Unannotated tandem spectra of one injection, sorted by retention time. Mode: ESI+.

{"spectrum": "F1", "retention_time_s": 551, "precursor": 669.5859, "mzs": [59.0639,279.0959,378.9786,650.6529,651.6732,669.5787], "intensities": [14,4,10,9,18,100]}

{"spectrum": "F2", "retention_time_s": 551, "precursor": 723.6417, "mzs": [59.0626,102.1302,121.0993,135.1169,161.1320,162.1401,190.1733,247.2469,260.2445,274.2639,367.3457,369.3499,370.3554,449.3484,466.3999,522.4625,564.5092,608.5509,672.5635,705.6143,706.5591,723.6336], "intensities": [8,6,3,6,3,2,3,8,6,4,3,51,54,5,4,4,5,4,21,5,8,100]}

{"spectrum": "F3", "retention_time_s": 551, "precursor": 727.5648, "mzs": [337.1236,337.2272,341.2055,359.2201,370.3680,442.2385,471.2510,529.4579,557.4211,559.4119,599.4442,709.5497,709.5731,710.5488,727.5587], "intensities": [3,3,6,8,1,2,3,3,1,5,14,16,3,3,100]}

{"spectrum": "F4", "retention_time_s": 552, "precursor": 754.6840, "mzs": [88.1136,184.0728,325.3076,364.2793,369.3556,399.3271,407.3288,425.3447,523.4445,523.4739,551.4976,551.5148,577.5150,696.6099,696.6511,719.5733,719.6102,754.6873], "intensities": [37,10,3,4,4,27,19,12,13,41,100,13,14,10,78,15,23,71]}

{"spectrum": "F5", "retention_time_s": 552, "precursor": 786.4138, "mzs": [184.0739,207.9984,261.2183,489.4100,491.4228,519.4273,524.3942,545.4504,571.4616,597.4731,786.4139], "intensities": [24,1,1,5,6,1,2,2,1,1,100]}

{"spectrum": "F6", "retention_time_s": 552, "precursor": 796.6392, "mzs": [161.1352,184.0716,495.4014,497.3411,499.3790,501.3925,523.3477,523.3737,523.4119,525.3920,527.4091,573.4846,575.4824,575.5060,575.5358,607.5818,701.2784,711.5593,745.5010,745.5203,747.4880,779.6251], "intensities": [11,63,35,7,25,42,21,33,18,23,18,100,14,40,9,11,6,10,11,24,11,11]}

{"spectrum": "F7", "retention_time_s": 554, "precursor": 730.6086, "mzs": [147.1174,161.1317,165.1640,184.0723,189.1622,243.2083,257.2307,327.2208,327.2388,367.3308,369.3513,665.4115,695.4486,695.5726,713.6470,730.6042], "intensities": [3,3,2,4,2,2,2,2,3,9,100,4,2,18,3,67]}

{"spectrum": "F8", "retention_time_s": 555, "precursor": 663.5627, "mzs": [98.9829,147.1159,273.1727,295.2192,367.3437,369.3499,370.3714,383.1404,383.3280,439.1945,464.4004,477.4580,495.2471,495.2770,551.3270,576.3958,607.3849,607.4050,646.5514,646.5953], "intensities": [5,4,3,19,4,84,21,29,100,17,12,8,48,20,32,22,70,11,14,47]}

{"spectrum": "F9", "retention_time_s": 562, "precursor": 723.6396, "mzs": [59.0621,88.1137,282.2761,336.2633,339.2916,551.3243,578.5118,636.6629,688.6290,723.6385], "intensities": [12,3,1,1,1,2,2,2,3,100]}

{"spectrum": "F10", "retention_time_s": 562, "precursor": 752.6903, "mzs": [88.1140,150.1411,361.2721,369.3544,437.3735,689.2401,752.6830], "intensities": [35,1,3,4,2,1,100]}

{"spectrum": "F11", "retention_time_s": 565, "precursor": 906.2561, "mzs": [147.0668,207.0294,221.0856,225.0468,266.9984,281.0513,299.0609,341.0210,355.0699,359.0247,369.1117,400.9853,415.0445,429.0885,474.9940,489.0525,503.1071,589.4732,591.4940,615.5103,889.2449,906.2562], "intensities": [1,1,4,1,1,4,2,4,12,1,1,1,1,20,1,1,1,1,1,1,2,100]}

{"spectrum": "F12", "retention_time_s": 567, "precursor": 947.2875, "mzs": [59.0611,88.1148,102.1292,917.1353,947.2887], "intensities": [5,1,2,10,100]}

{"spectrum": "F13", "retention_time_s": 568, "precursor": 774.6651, "mzs": [88.1134,111.0942,184.0719,262.2421,262.2638,264.2671,313.2772,369.3512,492.4851,501.3626,518.4919,518.8595,520.5051,685.5515,689.5834,756.2415,756.5151,756.5373,756.5611,756.7142,756.7365,774.6614], "intensities": [8,1,15,1,1,3,2,3,3,13,8,3,8,4,15,2,5,4,26,5,4,100]}

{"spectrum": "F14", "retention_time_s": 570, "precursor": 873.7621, "mzs": [102.1270,184.0752,576.5028,578.5293,591.4888,617.5061,767.5856,767.6501,786.6013,786.6396,815.6878], "intensities": [3,17,6,5,3,7,4,6,100,7,8]}

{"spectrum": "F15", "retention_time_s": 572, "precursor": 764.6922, "mzs": [60.0820,88.1130,102.1287,184.0735,320.2066,465.3867,465.4093,467.4080,491.4058,493.4252,495.4313,496.4537,519.4423,521.4510,545.4574,547.4736,551.4745,575.5027,577.5143,578.5198,579.5292,746.7245], "intensities": [4,4,61,2,3,30,12,14,10,100,4,4,36,30,4,51,3,20,17,5,89,4]}

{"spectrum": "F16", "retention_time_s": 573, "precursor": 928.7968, "mzs": [88.1139,102.1303,537.3975,591.5289,593.2560,593.2814,603.5467,617.5200,629.4709,655.4814,773.5389,817.5166,831.5319,835.4918,835.5196,849.5267,863.5831,868.5912,884.5922,893.6168,893.6517,911.7186], "intensities": [28,21,21,19,16,17,16,15,16,17,27,51,21,24,34,53,100,19,17,27,34,31]}

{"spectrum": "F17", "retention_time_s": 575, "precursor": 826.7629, "mzs": [184.0732,339.2934,505.4324,522.5392,529.4206,544.5037,546.5266,553.3750,561.4771,569.4588,573.4858,575.5043,577.5270,597.5129,625.5152,744.6530,766.5620,808.5831,808.7349,808.7627,809.6847,819.6485], "intensities": [21,27,33,19,31,22,17,31,23,30,17,33,20,17,72,19,30,100,51,32,19,22]}

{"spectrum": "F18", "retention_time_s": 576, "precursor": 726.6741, "mzs": [88.1149,123.1179,326.3150,327.3209,425.3441,439.3740,441.4131,453.3970,467.4042,467.4247,481.4238,495.4364,495.4575,509.4597,537.4746,537.4940,543.5001,667.4650,726.6786], "intensities": [12,1,3,3,1,1,1,13,4,1,12,5,1,9,2,8,1,5,100]}

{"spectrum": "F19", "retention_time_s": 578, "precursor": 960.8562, "mzs": [88.1135,599.4955,605.5480,606.5530,613.4874,623.5098,625.5161,639.4821,639.5114,647.5139,649.5151,651.5334,661.4108,895.7589,907.7684,909.7861,925.7604,942.7993,943.7305,943.7821,943.8354,960.8488], "intensities": [7,1,1,1,2,2,2,1,1,1,13,5,1,1,2,1,2,1,5,2,1,100]}

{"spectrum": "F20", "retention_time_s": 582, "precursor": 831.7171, "mzs": [59.0637,184.0854,391.2011,533.4444,549.3858,578.5186,603.5281,625.5242,730.4435,742.3525,744.5575,772.5038,814.6333,814.6812,821.6436,821.6646,821.7001,829.0530,831.7113], "intensities": [11,1,1,2,1,1,1,4,2,1,4,1,1,4,4,3,1,2,100]}

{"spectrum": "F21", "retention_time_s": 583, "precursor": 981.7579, "mzs": [291.2322,292.2387,655.4930,656.4916,963.7214,964.7274,981.7499], "intensities": [6,3,5,9,3,100,18]}

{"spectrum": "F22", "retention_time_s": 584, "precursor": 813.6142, "mzs": [184.0714,185.0748,628.5350,796.4993,813.6237], "intensities": [26,2,5,1,100]}

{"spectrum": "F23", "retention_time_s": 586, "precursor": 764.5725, "mzs": [60.0862,88.1131,102.1276,265.2472,465.3941,491.4085,493.4201,495.4373,499.7804,521.4476,523.4748,547.4831,549.5121,551.4968,551.5167,575.4973,577.5189,577.5430,579.5360,605.5547,764.5765], "intensities": [1,2,8,5,12,30,4,3,2,6,16,3,6,17,3,2,22,5,66,7,100]}

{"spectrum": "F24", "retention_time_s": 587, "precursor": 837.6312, "mzs": [88.1094,517.4384,519.4411,519.4612,521.4527,521.4817,545.4341,545.4673,549.4860,550.4955,573.4721,575.5008,577.5288,578.5273,601.5139,601.5423,605.5452,834.9512,837.6350], "intensities": [1,1,4,2,4,1,1,5,2,5,1,7,2,7,2,1,2,1,100]}

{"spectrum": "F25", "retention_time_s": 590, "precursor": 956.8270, "mzs": [88.1131,657.4966,659.5593,871.7136,874.6929,898.6866,921.7460,939.7176,939.7664,947.6690,947.7342,956.8207], "intensities": [10,1,1,1,16,3,1,1,1,1,1,100]}

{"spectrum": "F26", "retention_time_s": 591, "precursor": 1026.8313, "mzs": [88.1134,165.0902,289.2883,403.3537,417.3778,427.3537,429.3724,430.3783,445.3669,446.3794,538.4496,939.7142,939.7427,1026.8274], "intensities": [5,1,1,2,2,2,54,9,25,9,1,2,1,100]}

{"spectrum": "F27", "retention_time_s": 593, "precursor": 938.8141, "mzs": [88.1140,577.5182,597.4899,599.4902,599.5228,601.5193,615.5110,623.5079,625.5145,627.5362,629.5544,639.4949,641.5308,651.5311,665.5107,903.7344,921.7383,921.7716,935.8256,938.8071], "intensities": [17,4,1,1,1,2,1,1,1,13,1,1,1,1,1,1,3,2,1,100]}

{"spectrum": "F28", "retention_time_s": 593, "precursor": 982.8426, "mzs": [88.1142,165.0927,291.2314,292.2354,348.2661,369.3464,429.3689,487.4198,504.4874,598.4891,656.5102,657.5057,899.7062,900.7089,923.6739,924.7056,927.6286,938.7086,947.7828,965.7303,965.8474,982.8360], "intensities": [9,1,3,3,2,2,2,3,1,1,3,6,3,30,4,13,1,1,1,34,1,100]}

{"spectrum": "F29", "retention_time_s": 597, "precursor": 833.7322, "mzs": [59.0629,183.1815,184.0746,235.2063,237.2205,265.2522,339.2846,519.4359,521.4561,523.4656,523.4955,537.4800,545.4514,547.4671,549.4847,573.4478,573.4846,575.5034,601.5205,773.5916,801.6841,833.7252], "intensities": [6,1,1,1,1,1,1,12,23,2,1,1,9,16,2,1,13,13,17,1,2,100]}

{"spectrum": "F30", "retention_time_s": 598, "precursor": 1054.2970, "mzs": [149.0447,184.0736,185.0767,207.0313,221.0853,281.0506,299.0600,341.0198,355.0693,415.0356,429.0893,489.0473,503.1061,577.1301,638.5190,770.6416,771.6606,796.6832,797.6644,1037.2642,1037.3021,1054.2949], "intensities": [1,11,2,1,2,5,1,2,14,2,7,1,7,1,1,1,1,1,1,1,1,100]}

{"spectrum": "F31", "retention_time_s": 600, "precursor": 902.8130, "mzs": [60.0833,74.0974,88.1131,102.1286,456.3865,474.3885,575.4937,575.5146,577.5147,589.5151,601.5146,603.5206,603.5424,629.4869,815.7159,884.8524,885.6691,885.6984,885.7238,888.6998,902.8071], "intensities": [1,1,2,37,3,2,2,2,11,1,2,1,1,1,2,1,1,1,2,1,100]}

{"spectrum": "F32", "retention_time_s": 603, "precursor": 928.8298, "mzs": [60.0846,102.1288,603.5323,817.5139,835.5083,863.5722,893.6334,911.7277,928.8245], "intensities": [1,36,3,1,1,1,2,5,100]}

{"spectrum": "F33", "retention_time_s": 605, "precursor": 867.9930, "mzs": [88.1155,89.1168,116.1422,550.4842,551.5065,552.5032,553.5052,554.5135,576.5182,577.5158,578.5045,578.5240,579.5294,580.5364,586.5695,593.4979,780.5405,780.5807,834.7335,849.7829,850.7198,850.7518], "intensities": [32,17,11,20,10,20,10,8,8,27,20,28,100,86,8,8,7,10,10,10,25,8]}

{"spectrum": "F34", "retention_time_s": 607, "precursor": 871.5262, "mzs": [243.2113,261.2215,313.2745,337.2741,549.4865,571.4708,572.4746,573.4866,574.4912,575.5025,576.5042,577.5166,578.5244,597.4869,598.4892,599.5022,600.5065,601.5153,835.7150,836.7156,853.7230,854.7307], "intensities": [5,9,7,6,9,18,7,82,42,100,51,9,5,75,44,25,14,8,5,6,34,43]}

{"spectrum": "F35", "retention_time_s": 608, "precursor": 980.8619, "mzs": [102.1287,291.2321,655.4950,945.7896,945.8383,963.7244,980.8580], "intensities": [39,2,3,1,1,17,100]}

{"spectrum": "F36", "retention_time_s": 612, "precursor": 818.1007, "mzs": [184.0758,252.2637,518.5316,520.5260,520.5515,799.6917,800.7357,800.7877], "intensities": [13,8,74,3,30,8,11,100]}

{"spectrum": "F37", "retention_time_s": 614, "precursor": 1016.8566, "mzs": [88.1142,162.1267,187.0952,187.1251,200.2448,548.4801,575.5120,601.5098,601.5468,623.4907,625.5072,627.5282,852.6995,855.7477,954.7225,956.7247,957.7086,957.7457,998.6867,999.6704,999.7049,1016.8652], "intensities": [14,1,1,1,5,2,4,3,2,2,2,1,2,2,2,15,1,2,1,2,2,100]}

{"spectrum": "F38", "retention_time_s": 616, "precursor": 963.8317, "mzs": [59.0632,291.2381,325.2093,599.5063,601.5177,638.4521,642.5598,875.8699,877.7213,878.7270,881.7105,881.7487,903.7282,903.7770,905.7545,905.7935,919.6544,919.7014,919.7664,928.8542,946.8491], "intensities": [28,6,5,7,8,2,2,3,3,100,3,7,8,5,8,3,8,18,3,3,15]}

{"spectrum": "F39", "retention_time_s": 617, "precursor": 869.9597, "mzs": [184.0710,250.2515,265.2762,535.4698,549.4856,563.4963,572.5866,598.5958,782.5645,782.6382], "intensities": [6,3,4,3,29,2,15,4,100,2]}

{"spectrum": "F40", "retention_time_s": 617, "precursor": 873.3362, "mzs": [261.2220,263.2374,313.2749,337.2739,573.4880,574.4910,575.5021,576.5076,577.5185,599.5027,600.5098,601.5182,837.7332,855.7435,856.7473], "intensities": [3,4,3,2,36,2,100,7,28,87,5,19,4,31,3]}

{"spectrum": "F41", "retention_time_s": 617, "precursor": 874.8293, "mzs": [261.2220,262.2246,263.2367,264.2406,313.2734,314.2778,573.4868,574.4918,575.4990,576.5065,577.5098,578.5219,579.5259,599.5043,600.5068,601.5106,602.5225,603.5261,839.7368,856.7447,857.7509,871.9641], "intensities": [3,3,5,3,3,2,11,31,63,99,100,27,27,24,76,87,16,19,9,5,70,4]}

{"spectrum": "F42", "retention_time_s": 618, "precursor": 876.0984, "mzs": [261.2217,262.2236,263.2353,264.2400,573.4854,574.4909,575.4976,576.5048,577.5103,578.5146,579.5257,580.5289,599.5038,600.5059,601.5110,602.5144,603.5251,604.5282,840.7418,857.7462,858.7534,872.9517], "intensities": [2,3,4,3,4,16,40,75,100,87,24,18,8,38,76,70,17,14,8,3,69,3]}

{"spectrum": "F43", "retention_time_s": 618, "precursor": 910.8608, "mzs": [262.2534,264.2699,287.2384,313.2562,561.4901,563.5022,575.5022,577.5173,587.5053,589.5189,591.5343,601.5176,611.5042,612.6060,613.5200,623.5041,625.5208,637.5199,651.5359,875.7542,892.8458,893.7616], "intensities": [5,10,6,6,6,31,10,8,8,100,6,14,35,16,26,19,25,21,18,6,83,52]}

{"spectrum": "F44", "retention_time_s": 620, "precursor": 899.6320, "mzs": [261.2224,263.2378,339.2903,575.5042,576.5078,577.5192,578.5224,597.4861,598.4922,599.5043,600.5078,601.5201,602.5236,603.5355,604.5386,625.5199,626.5235,628.5370,864.7532,881.7586,882.7632,896.8965], "intensities": [3,4,5,21,24,9,9,6,7,65,83,78,100,27,35,22,33,4,9,14,68,3]}

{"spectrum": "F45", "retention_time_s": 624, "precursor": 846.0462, "mzs": [184.0689,264.2607,548.5551,571.4779,758.5531,758.5822,827.6842,827.7045,828.8120], "intensities": [8,2,28,7,57,42,13,17,100]}

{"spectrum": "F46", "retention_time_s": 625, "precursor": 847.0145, "mzs": [184.0720,239.2376,265.2535,313.2770,339.2762,545.4477,547.4733,549.4901,549.5784,551.5034,573.4869,575.5023,577.5187,579.5355,587.5067,601.5185,759.5588,759.5850,829.6879,829.7242,829.7685,829.8193], "intensities": [5,4,5,8,5,8,54,82,5,34,100,78,21,35,9,29,18,9,6,17,4,10]}

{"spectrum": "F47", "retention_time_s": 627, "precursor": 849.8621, "mzs": [313.2735,548.4730,549.4871,550.4905,551.5034,552.5061,575.5023,576.5061,577.5182,578.5212,603.5331,604.5370,832.7448], "intensities": [2,2,16,29,34,55,56,100,11,24,3,7,4]}

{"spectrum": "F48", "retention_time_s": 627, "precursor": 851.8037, "mzs": [240.2441,549.4846,550.4946,551.4954,552.5038,553.5115,554.5134,575.5032,576.5070,577.5100,578.5159,579.5257,580.5287,604.5400,605.5351,606.5433,816.6691], "intensities": [2,7,15,33,52,48,35,14,58,100,94,19,15,5,5,5,3]}

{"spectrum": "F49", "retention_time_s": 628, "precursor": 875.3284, "mzs": [239.2373,263.2375,265.2532,313.2743,339.2900,573.4877,575.5013,576.5078,577.5162,578.5236,601.5168,602.5261,603.5320,839.7462,857.7590,871.9706], "intensities": [2,5,3,3,3,2,100,6,95,5,100,6,13,3,17,3]}

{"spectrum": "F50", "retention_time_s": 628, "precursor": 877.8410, "mzs": [263.2369,264.2410,265.2504,575.5023,576.5066,577.5116,578.5174,579.5259,580.5291,601.5196,602.5222,603.5261,604.5295,605.5407,606.5426,842.7593,859.7672,860.7667,874.9724], "intensities": [2,2,2,14,45,91,100,77,54,10,45,88,75,6,6,3,2,23,2]}

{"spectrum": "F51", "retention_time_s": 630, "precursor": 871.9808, "mzs": [184.0698,250.2518,252.2706,571.4664,572.5442,572.5719,574.4914,574.5886,575.5052,576.5095,589.5064,598.4819,598.5905,600.6342,601.5210,784.5666,784.6003,854.8372], "intensities": [15,9,6,10,7,100,45,62,3,33,14,14,16,28,11,31,48,63]}

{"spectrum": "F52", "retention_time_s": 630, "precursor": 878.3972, "mzs": [263.2367,264.2410,265.2476,314.2781,340.2972,574.4934,575.5004,576.5051,577.5086,578.5165,579.5238,580.5258,581.5308,601.5203,602.5198,603.5221,604.5278,605.5437,606.5432,842.7758,860.7696,876.7873], "intensities": [2,3,3,2,3,4,16,47,94,100,88,54,3,8,47,97,71,11,6,2,17,4]}

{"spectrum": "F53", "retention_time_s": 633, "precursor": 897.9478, "mzs": [88.1151,537.4997,549.4816,552.5344,563.5095,576.5061,577.5090,578.5262,582.5395,598.5834,600.5082,600.6075,602.5124,602.5332,623.4931,796.6049,810.5986,810.6343,855.7449,880.7208,880.7529,880.8609], "intensities": [47,11,23,15,15,41,20,12,16,36,16,89,36,24,12,9,100,14,9,10,22,14]}

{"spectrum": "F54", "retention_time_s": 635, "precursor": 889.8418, "mzs": [263.2356,265.2520,566.5177,575.4992,576.5045,577.5182,578.5241,587.5040,588.5074,589.5173,590.5203,591.5315,592.5364,601.5159,602.5212,603.5334,604.5349,615.5345,616.5358,854.7697,872.7731], "intensities": [2,2,2,7,11,3,3,3,6,55,100,46,82,44,84,11,23,7,21,3,21]}

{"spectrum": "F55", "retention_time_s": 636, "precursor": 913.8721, "mzs": [264.2690,265.2698,288.2417,565.5204,566.5350,591.5201,592.5321,603.6488,611.4829,615.6465,616.5223,617.5443,627.5361,632.6243,633.6263,633.6461,640.5247,855.7227,895.8188,895.8456,896.8118,913.8604], "intensities": [19,19,15,28,19,48,28,19,19,19,24,39,20,96,79,72,37,100,18,56,18,75]}

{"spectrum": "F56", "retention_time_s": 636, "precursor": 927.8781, "mzs": [287.2358,315.2688,339.2890,340.2949,341.3051,577.5157,578.5209,580.5324,603.5302,604.5332,605.5445,606.5504,625.5151,626.5196,627.5309,628.5348,629.5425,630.5499,653.5479,654.5503,892.7866,910.7888], "intensities": [11,7,11,7,7,36,57,9,27,51,50,77,21,38,49,95,7,17,31,69,8,100]}

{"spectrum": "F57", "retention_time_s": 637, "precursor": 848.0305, "mzs": [548.4780,548.5742,549.4942,550.4761,551.4790,551.5115,552.5040,574.4829,574.6123,601.5198,602.5137,602.5414,760.5662,760.5903,760.6283,830.7152,830.7762,830.8318,830.8544], "intensities": [23,15,21,33,32,100,5,30,5,26,10,21,77,25,17,12,12,99,19]}

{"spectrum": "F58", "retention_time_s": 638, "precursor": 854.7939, "mzs": [240.2421,315.2759,551.4972,551.5289,552.5084,553.5099,554.5128,555.5153,577.5225,578.5192,579.5246,580.5295,581.5298,582.5406,837.7551,837.7877,854.7981], "intensities": [1,1,1,1,9,19,19,12,2,11,31,37,26,1,1,1,100]}

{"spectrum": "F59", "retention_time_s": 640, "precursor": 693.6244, "mzs": [135.1174,147.1151,148.1183,161.1319,162.1375,175.1444,244.2139,245.2185,258.2282,259.2413,369.3511,370.3550,371.3592,372.3610,676.6121,693.6269], "intensities": [4,3,3,3,4,2,2,3,2,2,27,85,100,39,5,43]}

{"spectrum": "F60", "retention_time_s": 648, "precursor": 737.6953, "mzs": [88.1140,89.1159,178.9968,189.1656,194.9933,243.2130,257.2374,259.2468,367.3256,369.1849,369.3596,449.4114,579.5366,640.5444,702.5755,720.5955,737.6929], "intensities": [41,8,4,3,2,2,1,6,3,18,24,6,38,3,26,6,100]}

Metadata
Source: Homo sapiens
Study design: Plasma lipidomics of patients with metabolic syndrome across several clinic visits, compared with control subjects. Pooled plasma, experiment pools and lipid standards serve as quality controls.
Run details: time: visit 1; material: plasma; clinical group: metabolic syndrome
Project: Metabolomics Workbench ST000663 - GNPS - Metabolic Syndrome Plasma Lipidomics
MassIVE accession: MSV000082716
